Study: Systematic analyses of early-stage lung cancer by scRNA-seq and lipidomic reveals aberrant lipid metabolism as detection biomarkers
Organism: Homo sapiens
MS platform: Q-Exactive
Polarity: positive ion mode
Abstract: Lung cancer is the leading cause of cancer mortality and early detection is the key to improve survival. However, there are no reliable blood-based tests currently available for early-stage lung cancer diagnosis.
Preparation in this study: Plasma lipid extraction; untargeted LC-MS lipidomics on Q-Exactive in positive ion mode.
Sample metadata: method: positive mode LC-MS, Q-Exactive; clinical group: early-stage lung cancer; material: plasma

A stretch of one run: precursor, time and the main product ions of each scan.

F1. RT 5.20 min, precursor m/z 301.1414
M/Z, RA
91.9292, 74
91.9354, 29
100.0383, 16
102.0913, 14
106.0655, 103
119.9450, 14
301.1418, 1000

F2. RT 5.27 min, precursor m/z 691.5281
M/Z, RA
59.0611, 29
91.9284, 39
91.9347, 73
184.0737, 21
379.2624, 31
436.7809, 19
453.2992, 28
582.7754, 21
632.1870, 27
691.5291, 1000

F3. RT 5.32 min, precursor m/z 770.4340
M/Z, RA
88.9980, 187
91.9305, 152
104.1074, 74
184.0737, 79
301.2118, 614
404.1602, 298
431.3326, 44
499.2442, 51
697.4070, 57
770.4378, 1000

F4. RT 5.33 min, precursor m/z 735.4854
M/Z, RA
295.1930, 179
313.2051, 1000
314.2081, 92
331.2158, 579
369.2321, 101
387.2417, 188
405.2085, 99
607.4630, 85
625.4702, 118
699.5085, 153

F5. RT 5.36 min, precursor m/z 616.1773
M/Z, RA
61.9078, 22
86.0970, 12
104.1075, 48
497.1439, 24
498.0775, 11
498.1510, 289
499.1559, 52
557.1643, 535
558.1679, 86
616.1774, 1000

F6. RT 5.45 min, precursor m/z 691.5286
M/Z, RA
59.0612, 60
91.9290, 125
91.9350, 98
184.0741, 57
301.1396, 70
360.1718, 55
409.2123, 52
413.2650, 99
531.9604, 53
691.5294, 1000

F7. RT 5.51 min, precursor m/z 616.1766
M/Z, RA
59.0612, 13
61.9077, 15
91.9300, 27
104.1076, 15
483.1301, 13
498.1510, 286
499.1568, 56
557.1639, 474
558.1694, 78
616.1777, 1000

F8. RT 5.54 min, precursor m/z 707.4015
M/Z, RA
59.0613, 1000
91.9314, 251
133.8424, 38
197.0033, 83
256.2641, 532
257.2669, 293
389.1457, 45
433.8345, 44
494.4994, 46
513.9794, 46

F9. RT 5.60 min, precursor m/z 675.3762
M/Z, RA
57.9496, 23
59.0613, 525
64.0104, 22
65.9204, 26
91.9321, 35
370.9220, 36
498.1507, 156
557.1664, 370
616.1771, 1000

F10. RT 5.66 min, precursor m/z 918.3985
M/Z, RA
91.9343, 42
184.0737, 161
498.1507, 91
521.1396, 531
522.1443, 101
579.1461, 67
594.1650, 180
638.1568, 218
656.1699, 1000
657.1741, 241

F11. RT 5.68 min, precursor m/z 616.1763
M/Z, RA
59.0613, 17
61.9079, 20
91.9325, 22
497.1457, 18
498.1509, 287
499.1541, 45
557.1644, 484
558.1661, 84
616.1774, 1000

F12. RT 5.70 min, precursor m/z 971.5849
M/Z, RA
86.0970, 141
91.9292, 66
91.9351, 40
107.9556, 39
125.0004, 71
184.0735, 654
529.2814, 82
693.3969, 75
719.4146, 39
971.5876, 1000
